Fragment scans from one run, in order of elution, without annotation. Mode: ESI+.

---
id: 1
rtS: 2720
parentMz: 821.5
msms:
  226.9: 1000
  159.0: 751
  242.9: 682
  821.5: 659
  469.3: 405
  821.6: 347
  717.4: 341
  501.9: 330
  446.9: 318
  790.9: 289
  810.8: 283
  728.9: 266
  798.2: 266
  271.2: 254
  756.5: 254
  402.0: 249
  457.3: 249
  465.4: 249
  469.4: 237
  615.0: 237
  756.0: 237
  792.2: 237
  271.0: 231
  571.8: 231
  582.9: 231
  689.8: 231
  385.3: 225
  708.8: 225

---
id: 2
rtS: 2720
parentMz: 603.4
msms:
  603.4: 1000
  227.0: 836
  601.5: 371
  362.9: 358
  430.9: 302
  585.0: 259
  600.4: 259
  579.0: 246
  125.9: 233
  473.4: 233
  114.0: 228
  259.9: 228
  601.4: 228
  601.5: 228
  600.5: 224
  603.3: 220
  523.5: 216
  578.7: 211
  244.9: 207
  448.1: 207
  141.0: 203
  578.8: 198
  435.1: 194
  603.4: 194
  207.1: 190
  401.9: 190
  537.4: 190
  560.2: 190

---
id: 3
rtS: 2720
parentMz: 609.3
msms:
  609.3: 1000
  242.9: 568
  227.0: 529
  609.4: 466
  362.9: 398
  607.4: 315
  230.9: 311
  96.9: 291
  407.1: 252
  427.3: 252
  130.0: 243
  267.1: 238
  214.1: 228
  283.3: 228
  363.9: 228
  378.9: 223
  154.9: 219
  577.4: 219
  244.9: 214
  515.9: 214
  159.0: 209
  289.1: 209
  606.9: 204
  430.9: 199
  602.9: 199
  228.0: 194
  229.0: 194
  469.9: 194

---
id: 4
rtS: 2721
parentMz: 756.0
msms:
  227.0: 1000
  756.0: 719
  362.9: 635
  242.9: 365
  83.6: 329
  331.0: 317
  521.4: 305
  725.4: 293
  689.8: 281
  730.5: 281
  687.5: 275
  399.2: 270
  430.9: 270
  534.2: 270
  753.5: 270
  392.9: 263
  624.9: 263
  681.9: 258
  605.9: 251
  724.4: 251
  288.9: 245
  448.9: 245
  468.2: 245
  498.9: 245
  592.3: 245
  678.8: 245
  242.9: 240
  376.3: 240

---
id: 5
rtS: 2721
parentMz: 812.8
msms:
  227.0: 1000
  810.5: 409
  777.4: 326
  430.9: 311
  813.0: 290
  362.9: 275
  777.5: 264
  571.9: 254
  809.0: 254
  766.8: 249
  777.5: 249
  651.9: 244
  652.9: 244
  258.9: 238
  782.9: 233
  124.9: 228
  514.9: 228
  736.0: 228
  812.6: 228
  451.2: 223
  463.2: 223
  675.9: 223
  745.4: 223
  744.8: 218
  769.0: 218
  778.0: 218
  788.9: 218
  232.9: 212

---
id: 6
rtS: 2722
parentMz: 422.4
msms:
  354.4: 1000
  355.4: 395
  356.4: 109
  216.9: 103
  111.9: 87
  284.9: 86
  212.5: 81
  349.5: 77
  375.3: 76
  354.0: 74
  229.0: 70
  291.4: 70
  225.5: 68
  420.3: 68
  312.4: 67
  353.2: 67
  149.0: 65
  189.3: 64
  339.4: 60
  422.4: 58
  210.4: 57
  354.2: 57
  220.2: 55
  419.4: 54
  420.2: 54
  422.3: 54
  256.9: 52
  354.3: 52

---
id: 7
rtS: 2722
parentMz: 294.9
msms:
  159.0: 1000
  227.0: 435
  135.4: 204
  161.0: 164
  293.1: 143
  113.9: 140
  99.0: 125
  64.1: 115
  96.2: 115
  123.4: 115
  292.2: 112
  91.0: 109
  227.4: 103
  226.9: 94
  78.6: 91
  293.2: 82
  226.4: 79
  160.0: 76
  204.1: 76
  167.8: 55
  160.8: 49
  161.1: 33
  159.0: 27
  159.3: 24

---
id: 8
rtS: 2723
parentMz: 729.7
msms:
  376.4: 1000
  227.0: 465
  377.4: 300
  429.3: 270
  694.4: 265
  159.0: 248
  187.7: 248
  247.1: 235
  385.3: 235
  248.6: 226
  430.9: 226
  139.9: 222
  381.3: 213
  696.0: 213
  100.2: 209
  695.0: 209
  242.9: 204
  464.9: 204
  242.4: 200
  373.0: 200
  484.3: 196
  729.6: 187
  266.0: 183
  562.0: 183
  681.7: 183
  261.1: 178
  380.9: 178
  450.3: 178

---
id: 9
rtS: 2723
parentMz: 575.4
msms:
  227.0: 1000
  575.4: 991
  242.9: 852
  362.9: 743
  350.3: 634
  259.9: 604
  230.9: 545
  81.1: 525
  305.2: 525
  573.4: 525
  508.3: 505
  362.9: 485
  146.1: 475
  573.5: 465
  226.9: 446
  253.4: 446
  373.2: 436
  573.4: 436
  453.3: 426
  243.9: 416
  575.3: 416
  429.0: 406
  552.0: 406
  554.7: 406
  216.9: 396
  363.6: 396
  364.9: 396
  386.3: 396

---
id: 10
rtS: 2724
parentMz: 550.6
msms:
  550.6: 1000
  483.4: 163
  550.4: 133
  240.9: 128
  242.9: 123
  524.4: 118
  122.9: 116
  517.3: 116
  299.4: 114
  481.3: 107
  485.3: 104
  498.1: 104
  521.3: 104
  133.0: 100
  149.4: 100
  263.2: 100
  503.9: 100
  548.4: 100
  537.5: 97
  209.0: 95
  296.3: 95
  299.4: 95
  480.3: 95
  547.3: 95
  298.3: 92
  548.3: 92
  550.5: 88
  159.0: 85

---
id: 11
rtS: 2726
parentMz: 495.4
msms:
  227.0: 1000
  159.0: 362
  294.9: 297
  362.9: 210
  495.3: 118
  492.2: 96
  158.4: 92
  431.3: 92
  146.1: 89
  451.3: 87
  255.7: 85
  64.6: 84
  144.9: 84
  429.3: 84
  436.9: 80
  134.2: 79
  495.5: 79
  289.0: 77
  493.3: 77
  141.1: 75
  299.3: 75
  310.9: 75
  459.3: 75
  391.3: 73
  495.4: 73
  91.0: 72
  428.4: 72
  495.4: 72

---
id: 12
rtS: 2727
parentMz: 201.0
msms:
  199.0: 1000
  151.0: 736
  159.0: 634
  149.0: 433
  161.0: 287
  201.0: 283
  108.2: 197
  147.1: 197
  131.5: 189
  76.7: 177
  144.1: 177
  104.7: 173
  62.9: 169
  85.1: 165
  132.0: 165
  131.0: 157
  133.0: 157
  186.1: 150
  190.0: 142
  50.6: 134
  143.9: 134
  199.1: 134
  135.9: 114
  161.3: 87
  107.9: 79
  152.3: 71
  120.9: 39
  149.1: 39

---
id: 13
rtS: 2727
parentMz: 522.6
msms:
  522.6: 1000
  522.6: 400
  317.6: 290
  230.9: 263
  324.4: 263
  329.2: 258
  489.3: 258
  519.6: 242
  227.0: 232
  295.9: 226
  481.3: 226
  386.9: 221
  388.9: 221
  371.8: 216
  426.7: 216
  260.9: 211
  520.4: 211
  138.1: 200
  270.3: 200
  489.8: 200
  271.3: 195
  387.1: 195
  397.2: 195
  413.0: 189
  413.5: 189
  453.1: 189
  457.2: 189
  519.4: 189

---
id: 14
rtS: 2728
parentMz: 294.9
msms:
  159.0: 1000
  227.0: 402
  134.3: 139
  156.6: 118
  129.5: 113
  226.2: 110
  124.1: 105
  116.1: 84
  206.5: 81
  231.0: 79
  72.3: 76
  196.1: 73
  292.2: 58
  227.9: 55
  167.7: 50
  168.0: 50
  229.3: 39
  239.4: 29
  195.1: 26

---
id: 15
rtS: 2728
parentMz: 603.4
msms:
  603.4: 1000
  130.0: 250
  244.9: 250
  227.0: 244
  603.5: 244
  499.9: 205
  601.4: 202
  159.0: 196
  566.9: 192
  430.9: 179
  568.4: 167
  537.4: 163
  506.8: 160
  578.7: 160
  600.9: 154
  363.9: 151
  399.2: 151
  592.2: 151
  601.4: 151
  174.9: 147
  567.1: 144
  580.1: 144
  438.2: 141
  532.3: 141
  601.5: 141
  381.9: 138
  478.8: 138
  533.4: 138

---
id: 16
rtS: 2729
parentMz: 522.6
msms:
  522.6: 1000
  385.2: 311
  486.2: 278
  135.0: 210
  490.3: 198
  280.9: 190
  393.3: 190
  434.9: 185
  520.2: 185
  522.7: 185
  298.9: 181
  455.3: 173
  488.3: 173
  298.3: 169
  486.3: 165
  227.0: 161
  383.2: 161
  387.2: 161
  430.9: 161
  476.2: 161
  481.1: 161
  409.2: 157
  299.3: 153
  435.2: 149
  502.9: 149
  132.4: 145
  387.3: 145
  421.5: 145

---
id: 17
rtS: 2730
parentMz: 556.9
msms:
  216.9: 1000
  554.4: 611
  159.0: 587
  420.9: 587
  227.0: 500
  104.7: 452
  253.1: 421
  354.9: 421
  523.3: 413
  312.9: 397
  242.9: 389
  352.9: 381
  554.3: 381
  554.9: 381
  380.9: 373
  450.3: 365
  448.8: 357
  490.3: 357
  162.9: 333
  176.1: 333
  240.9: 325
  283.0: 325
  429.3: 325
  488.4: 325
  553.4: 325
  554.5: 325
  308.9: 317
  223.0: 302

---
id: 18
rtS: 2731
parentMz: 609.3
msms:
  609.3: 1000
  159.0: 569
  226.9: 408
  606.7: 362
  430.9: 356
  609.4: 351
  607.4: 345
  315.2: 322
  283.3: 310
  472.9: 310
  242.9: 299
  174.9: 281
  542.3: 276
  217.0: 270
  430.2: 270
  239.0: 253
  538.4: 247
  240.9: 241
  474.0: 241
  540.9: 236
  230.9: 230
  428.3: 230
  524.3: 230
  567.0: 230
  570.9: 230
  576.4: 230
  607.3: 224
  321.3: 218

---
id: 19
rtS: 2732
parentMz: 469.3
msms:
  466.3: 1000
  466.8: 802
  173.1: 628
  469.4: 579
  469.3: 504
  469.4: 455
  116.0: 438
  467.8: 430
  226.9: 397
  467.3: 397
  130.0: 388
  331.2: 388
  64.9: 380
  108.1: 380
  242.9: 372
  266.0: 364
  368.9: 364
  466.3: 364
  379.3: 355
  467.1: 347
  400.2: 339
  469.2: 339
  467.4: 314
  266.0: 306
  465.7: 306
  338.7: 298
  371.9: 298
  466.8: 289

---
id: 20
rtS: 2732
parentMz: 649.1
msms:
  226.9: 1000
  242.9: 814
  378.9: 500
  446.9: 494
  647.4: 427
  174.9: 393
  647.4: 393
  445.8: 388
  447.9: 388
  645.5: 371
  647.4: 365
  422.8: 348
  647.0: 326
  649.4: 309
  626.0: 303
  647.1: 292
  649.1: 292
  466.9: 287
  595.9: 281
  579.3: 275
  226.9: 270
  272.8: 270
  645.4: 270
  246.7: 264
  376.4: 264
  431.9: 264
  605.9: 264
  308.9: 259

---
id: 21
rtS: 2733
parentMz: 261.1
msms:
  261.1: 1000
  126.1: 428
  127.0: 384
  208.5: 331
  135.4: 301
  259.2: 293
  61.1: 286
  151.9: 248
  210.5: 218
  248.1: 180
  79.7: 120
  135.5: 90
  259.0: 38

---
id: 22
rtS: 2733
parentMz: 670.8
msms:
  227.0: 1000
  430.9: 617
  623.0: 598
  52.7: 578
  652.1: 549
  667.1: 539
  366.9: 520
  141.1: 500
  667.4: 500
  190.9: 480
  135.1: 461
  205.1: 461
  644.6: 461
  130.0: 451
  266.0: 451
  362.9: 451
  284.3: 441
  393.4: 441
  395.2: 441
  491.0: 431
  555.9: 431
  227.9: 422
  416.9: 422
  660.5: 422
  243.9: 412
  463.9: 412
  601.1: 412
  276.9: 402

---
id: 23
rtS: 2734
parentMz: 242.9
msms:
  241.2: 1000
  123.1: 746
  241.2: 664
  123.1: 582
  243.1: 518
  240.3: 464
  108.9: 418
  141.1: 400
  125.0: 391
  183.1: 364
  157.8: 355
  181.1: 355
  219.0: 345
  140.1: 336
  118.6: 327
  241.1: 291
  88.4: 264
  53.4: 255
  118.1: 255
  222.5: 255
  241.3: 255
  243.0: 255
  192.0: 209
  242.8: 191
  243.2: 191
  242.8: 155
  162.9: 145
  124.3: 127

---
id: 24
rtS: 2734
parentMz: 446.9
msms:
  242.9: 1000
  376.4: 378
  444.8: 278
  379.1: 263
  444.9: 249
  405.4: 239
  196.0: 225
  159.0: 220
  310.0: 220
  243.9: 215
  265.1: 215
  341.0: 215
  176.9: 211
  379.4: 211
  444.4: 211
  64.6: 196
  227.0: 196
  199.2: 187
  106.9: 182
  147.0: 177
  175.0: 177
  381.4: 177
  174.9: 172
  108.0: 167
  395.4: 167
  311.1: 163
  213.1: 158
  222.9: 158

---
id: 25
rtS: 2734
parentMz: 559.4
msms:
  559.4: 1000
  226.9: 428
  330.9: 257
  312.9: 244
  540.6: 241
  556.4: 219
  556.9: 215
  222.9: 209
  468.8: 206
  559.3: 183
  102.1: 174
  145.1: 170
  159.0: 167
  271.9: 167
  502.8: 167
  308.9: 164
  433.2: 158
  537.6: 158
  557.3: 158
  418.2: 154
  556.8: 154
  379.9: 151
  159.0: 148
  365.8: 148
  448.8: 148
  489.1: 148
  104.8: 145
  492.4: 145

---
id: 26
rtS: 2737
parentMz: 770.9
msms:
  227.0: 1000
  362.9: 324
  498.9: 214
  708.7: 156
  322.5: 153
  358.8: 148
  293.2: 146
  182.1: 143
  700.4: 141
  292.9: 136
  554.2: 136
  196.1: 133
  128.0: 131
  312.9: 131
  502.8: 131
  769.3: 131
  303.0: 128
  555.2: 128
  556.8: 128
  767.7: 128
  767.1: 126
  491.8: 123
  541.7: 123
  182.0: 121
  293.9: 121
  767.4: 121
  360.0: 116
  431.2: 116

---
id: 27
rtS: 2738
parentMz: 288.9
msms:
  220.9: 1000
  230.9: 567
  241.2: 465
  288.9: 388
  184.0: 350
  278.7: 350
  267.7: 344
  199.0: 338
  262.5: 325
  139.1: 318
  183.6: 318
  267.2: 318
  243.1: 306
  277.0: 306
  268.1: 293
  146.1: 287
  176.9: 287
  275.2: 287
  179.9: 280
  277.1: 280
  172.0: 274
  260.9: 274
  106.1: 268
  177.0: 261
  187.9: 255
  96.7: 248
  163.0: 248
  229.9: 248

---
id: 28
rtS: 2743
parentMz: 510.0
msms:
  214.9: 1000
  176.9: 748
  250.9: 674
  461.9: 659
  467.5: 563
  477.2: 556
  489.5: 548
  186.9: 541
  454.3: 533
  492.8: 526
  402.5: 496
  406.8: 496
  451.8: 496
  493.0: 496
  193.1: 489
  210.3: 481
  363.8: 481
  413.2: 481
  450.2: 481
  460.2: 481
  263.1: 474
  374.2: 474
  427.5: 474
  475.5: 474
  444.8: 467
  462.8: 467
  57.2: 459
  164.2: 459

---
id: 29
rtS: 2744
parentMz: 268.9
msms:
  174.9: 1000
  156.9: 850
  212.1: 789
  248.9: 765
  214.9: 717
  203.1: 657
  230.9: 614
  232.6: 596
  247.9: 590
  217.9: 560
  185.1: 494
  215.9: 458
  261.9: 440
  203.1: 422
  114.0: 416
  224.3: 410
  250.2: 410
  237.9: 404
  213.4: 398
  259.6: 398
  51.4: 392
  168.0: 380
  185.6: 380
  238.6: 380
  262.1: 380
  208.9: 374
  223.9: 374
  247.4: 374

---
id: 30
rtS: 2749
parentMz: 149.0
msms:
  124.0: 1000
  134.0: 586
  114.6: 534
  106.0: 526
  124.5: 436
  141.0: 384
  135.0: 376
  143.0: 368
  132.0: 353
  140.5: 353
  111.1: 346
  117.0: 346
  119.5: 346
  120.0: 338
  133.0: 331
  134.0: 323
  118.6: 316
  147.0: 308
  105.9: 286
  114.4: 278
  149.1: 278
  116.0: 271
  131.0: 256
  141.6: 226
  149.0: 188
  126.0: 165
  117.5: 158
  129.0: 150

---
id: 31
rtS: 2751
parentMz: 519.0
msms:
  498.5: 1000
  507.5: 994
  375.8: 386
  459.8: 386
  456.4: 380
  342.2: 362
  510.0: 356
  444.8: 350
  428.7: 337
  467.8: 331
  504.3: 331
  177.1: 319
  467.1: 313
  469.6: 313
  455.8: 307
  424.8: 301
  477.4: 301
  506.5: 294
  320.5: 288
  489.0: 288
  467.9: 276
  468.8: 276
  342.8: 270
  421.5: 270
  480.5: 270
  480.6: 270
  480.8: 270
  489.5: 270

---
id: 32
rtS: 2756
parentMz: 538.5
msms:
  498.5: 1000
  510.0: 869
  507.5: 717
  348.5: 428
  481.0: 421
  282.7: 408
  487.2: 401
  516.5: 388
  538.3: 388
  508.0: 375
  468.8: 335
  481.5: 335
  516.8: 335
  398.8: 329
  475.4: 322
  498.4: 322
  502.8: 322
  330.5: 309
  519.0: 309
  204.7: 303
  289.9: 296
  339.5: 296
  493.3: 296
  499.0: 296
  510.5: 290
  255.8: 283
  404.8: 283
  498.8: 283

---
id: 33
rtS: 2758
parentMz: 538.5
msms:
  498.5: 1000
  507.5: 701
  407.8: 322
  474.8: 303
  431.3: 290
  510.0: 277
  426.9: 268
  361.1: 263
  459.3: 263
  296.9: 254
  498.6: 254
  480.5: 250
  501.0: 250
  506.8: 250
  495.1: 245
  420.8: 241
  507.8: 228
  331.1: 219
  427.3: 219
  417.9: 214
  528.9: 210
  519.0: 201
  316.8: 196
  397.0: 196
  489.8: 196
  489.5: 192
  499.0: 192
  289.0: 188

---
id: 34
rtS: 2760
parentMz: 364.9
msms:
  305.9: 1000
  312.9: 714
  139.5: 643
  264.9: 633
  316.9: 602
  343.9: 602
  252.4: 571
  283.9: 571
  317.9: 571
  356.2: 561
  301.4: 551
  348.4: 541
  230.9: 531
  297.3: 531
  262.9: 500
  303.9: 500
  314.4: 500
  329.9: 500
  336.9: 500
  359.9: 500
  216.1: 479
  270.9: 479
  288.9: 479
  289.9: 469
  307.9: 469
  322.9: 459
  327.9: 459
  339.2: 459

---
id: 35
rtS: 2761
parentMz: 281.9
msms:
  269.9: 1000
  192.0: 585
  212.0: 496
  246.9: 480
  199.0: 431
  243.9: 431
  247.1: 423
  200.1: 415
  228.9: 415
  238.4: 415
  239.0: 406
  267.9: 406
  251.9: 398
  268.4: 398
  156.9: 382
  202.0: 382
  229.9: 382
  210.9: 374
  219.9: 374
  281.9: 374
  215.9: 366
  167.9: 350
  239.1: 342
  242.4: 342
  188.9: 333
  240.4: 325
  246.1: 325
  262.9: 325

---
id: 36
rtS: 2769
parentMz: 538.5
msms:
  498.5: 1000
  507.5: 874
  510.0: 364
  480.5: 313
  135.0: 293
  507.8: 293
  494.1: 288
  444.8: 268
  425.8: 258
  487.3: 258
  502.3: 258
  480.5: 252
  521.3: 252
  299.8: 227
  435.8: 227
  462.2: 227
  499.0: 227
  210.1: 222
  510.6: 222
  239.0: 217
  264.1: 212
  381.8: 212
  388.9: 212
  512.3: 212
  235.1: 207
  410.8: 207
  493.9: 207
  508.0: 207

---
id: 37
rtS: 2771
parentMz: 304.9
msms:
  263.9: 1000
  245.9: 659
  281.9: 542
  305.2: 327
  286.9: 310
  282.9: 262
  227.9: 258
  233.9: 258
  241.1: 253
  302.6: 253
  302.4: 249
  249.4: 240
  258.1: 240
  289.9: 240
  140.1: 236
  217.9: 236
  270.4: 236
  239.9: 231
  265.9: 223
  281.4: 223
  286.4: 218
  156.1: 214
  198.9: 214
  274.4: 214
  246.9: 210
  274.9: 210
  282.9: 210
  253.4: 205

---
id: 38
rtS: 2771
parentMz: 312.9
msms:
  294.9: 1000
  276.9: 738
  277.9: 611
  258.9: 557
  290.9: 429
  232.9: 409
  247.9: 396
  266.9: 389
  309.9: 389
  230.9: 383
  289.4: 383
  261.9: 369
  263.4: 369
  156.2: 362
  301.9: 356
  192.9: 342
  275.4: 342
  296.1: 335
  114.0: 329
  222.5: 329
  285.6: 329
  250.4: 322
  273.9: 322
  312.9: 322
  242.9: 315
  250.9: 315
  297.2: 315
  313.0: 315

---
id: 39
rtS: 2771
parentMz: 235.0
msms:
  183.9: 1000
  198.9: 806
  186.9: 618
  235.0: 588
  216.9: 527
  213.9: 479
  185.9: 467
  212.0: 461
  143.0: 455
  211.0: 448
  182.0: 424
  213.4: 400
  143.9: 352
  150.9: 352
  201.9: 352
  105.3: 339
  133.0: 339
  220.1: 339
  222.6: 339
  132.9: 333
  151.4: 333
  204.2: 333
  100.0: 327
  214.4: 327
  175.9: 321
  225.0: 321
  192.9: 315
  214.9: 315

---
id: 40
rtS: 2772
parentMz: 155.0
msms:
  134.0: 1000
  143.0: 725
  154.9: 707
  142.0: 642
  141.5: 542
  116.0: 514
  125.0: 514
  114.0: 495
  126.7: 495
  153.1: 495
  155.1: 495
  126.0: 477
  70.8: 440
  117.0: 440
  65.6: 413
  124.6: 395
  107.0: 385
  128.0: 376
  126.0: 321
  130.5: 321
  153.0: 321
  139.0: 293
  146.0: 293
  101.9: 284
  102.9: 257
  134.9: 239
  46.8: 202
  116.9: 165

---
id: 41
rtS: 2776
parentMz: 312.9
msms:
  294.9: 1000
  258.9: 563
  276.9: 550
  145.9: 517
  286.9: 457
  259.4: 404
  243.9: 391
  291.1: 391
  216.9: 384
  248.9: 371
  278.9: 371
  190.8: 364
  248.9: 364
  299.9: 364
  204.3: 358
  208.9: 358
  252.9: 358
  269.4: 358
  150.4: 351
  262.4: 351
  287.9: 351
  276.4: 344
  255.9: 338
  306.0: 338
  195.2: 331
  254.7: 331
  262.9: 331
  270.9: 331

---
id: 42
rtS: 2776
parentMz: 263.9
msms:
  244.9: 1000
  230.9: 619
  263.9: 340
  239.0: 335
  239.9: 325
  180.9: 314
  245.9: 314
  216.4: 309
  251.9: 304
  247.4: 299
  204.9: 294
  251.4: 294
  203.9: 283
  198.9: 278
  248.9: 278
  260.9: 278
  181.9: 273
  246.4: 273
  191.9: 268
  211.9: 263
  244.0: 263
  166.9: 258
  209.4: 258
  217.9: 258
  139.9: 253
  233.0: 253
  194.9: 247
  207.9: 247

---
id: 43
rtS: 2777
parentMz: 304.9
msms:
  263.9: 1000
  245.9: 766
  237.9: 628
  227.9: 436
  286.9: 408
  281.9: 385
  296.9: 307
  264.9: 289
  264.9: 280
  275.4: 275
  277.4: 271
  155.2: 266
  283.9: 266
  260.9: 261
  257.9: 257
  273.4: 257
  222.4: 252
  272.9: 252
  285.9: 248
  274.9: 234
  261.9: 229
  293.4: 229
  268.9: 225
  281.4: 225
  276.9: 216
  305.2: 216
  248.9: 211
  112.1: 206

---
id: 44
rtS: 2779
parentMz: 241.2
msms:
  241.2: 1000
  217.2: 535
  227.9: 509
  231.9: 491
  230.9: 474
  123.1: 465
  198.9: 456
  131.0: 438
  166.4: 438
  193.0: 421
  198.3: 421
  172.0: 412
  201.0: 412
  212.0: 386
  241.0: 386
  225.0: 377
  172.4: 368
  182.7: 368
  200.9: 368
  203.9: 368
  219.9: 342
  225.1: 342
  136.9: 333
  159.9: 333
  196.9: 333
  199.9: 324
  126.0: 316
  156.9: 316

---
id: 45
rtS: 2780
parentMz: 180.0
msms:
  142.0: 1000
  141.0: 500
  137.0: 337
  138.0: 337
  146.1: 332
  98.0: 299
  160.5: 299
  173.0: 299
  101.5: 293
  166.0: 288
  177.0: 283
  140.0: 266
  156.5: 266
  160.0: 250
  161.5: 250
  46.9: 245
  139.0: 245
  108.9: 228
  120.1: 217
  168.9: 217
  157.0: 212
  170.0: 212
  166.5: 196
  138.0: 190
  130.9: 168
  153.0: 168
  112.0: 158
  118.9: 158

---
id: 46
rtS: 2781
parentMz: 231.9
msms:
  198.9: 1000
  191.9: 628
  219.9: 582
  186.9: 542
  208.9: 542
  201.4: 496
  168.9: 481
  189.0: 465
  167.0: 457
  175.1: 434
  176.9: 426
  201.9: 426
  210.9: 426
  115.6: 419
  213.9: 419
  188.0: 411
  197.9: 411
  150.9: 403
  177.4: 403
  192.0: 403
  217.9: 403
  170.5: 395
  194.0: 395
  208.0: 395
  232.1: 395
  181.0: 388
  195.6: 388
  135.0: 380

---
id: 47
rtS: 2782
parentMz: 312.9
msms:
  294.9: 1000
  276.9: 821
  312.9: 677
  258.9: 587
  230.9: 453
  248.9: 448
  296.9: 393
  260.9: 348
  305.4: 348
  157.2: 323
  303.0: 318
  307.9: 318
  269.4: 308
  269.9: 293
  300.0: 293
  289.9: 289
  310.9: 289
  156.9: 284
  226.0: 274
  237.5: 274
  263.2: 269
  287.9: 269
  289.9: 269
  309.9: 254
  305.4: 249
  270.4: 244
  262.9: 229
  267.9: 229

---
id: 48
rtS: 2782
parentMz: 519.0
msms:
  507.5: 1000
  498.5: 508
  446.3: 392
  516.5: 343
  405.3: 326
  468.8: 326
  482.1: 326
  508.5: 315
  446.9: 309
  376.5: 298
  500.5: 287
  451.5: 282
  508.0: 276
  476.8: 271
  490.8: 265
  516.5: 265
  346.9: 260
  489.3: 260
  498.6: 260
  337.8: 249
  426.5: 249
  453.8: 249
  486.8: 249
  468.5: 243
  514.3: 243
  481.0: 238
  486.1: 238
  411.9: 232

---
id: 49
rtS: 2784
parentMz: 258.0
msms:
  235.0: 1000
  218.9: 801
  198.9: 548
  216.9: 500
  152.9: 392
  140.9: 355
  229.9: 355
  202.0: 343
  235.9: 343
  242.2: 343
  217.1: 337
  183.7: 331
  234.0: 331
  258.0: 331
  166.0: 319
  205.4: 319
  252.7: 319
  248.0: 313
  130.0: 307
  134.0: 307
  176.4: 307
  210.9: 307
  215.9: 307
  190.4: 301
  241.2: 301
  94.4: 295
  139.5: 295
  148.3: 295

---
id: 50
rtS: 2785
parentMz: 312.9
msms:
  294.9: 1000
  276.9: 787
  312.9: 713
  289.9: 375
  173.0: 370
  258.9: 344
  295.9: 339
  256.4: 312
  110.5: 302
  269.4: 302
  250.9: 286
  265.4: 286
  283.9: 286
  220.5: 276
  278.2: 276
  291.4: 276
  224.9: 271
  277.6: 271
  288.9: 271
  106.9: 266
  201.9: 266
  270.9: 266
  260.4: 260
  274.4: 255
  209.9: 250
  263.0: 250
  296.9: 245
  256.6: 240

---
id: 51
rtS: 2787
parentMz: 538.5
msms:
  498.5: 1000
  507.5: 815
  507.5: 598
  510.0: 391
  488.5: 369
  508.0: 363
  480.5: 357
  171.0: 346
  309.4: 341
  474.3: 341
  499.0: 341
  377.1: 313
  490.0: 307
  496.3: 307
  499.5: 302
  459.9: 296
  442.3: 291
  510.0: 291
  475.5: 285
  314.8: 279
  467.3: 279
  471.3: 268
  494.8: 268
  519.0: 262
  428.9: 257
  498.6: 251
  504.5: 251
  432.5: 246

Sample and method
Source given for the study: mouse
MS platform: maXis
Title: Autism MIA mouse model 20140808
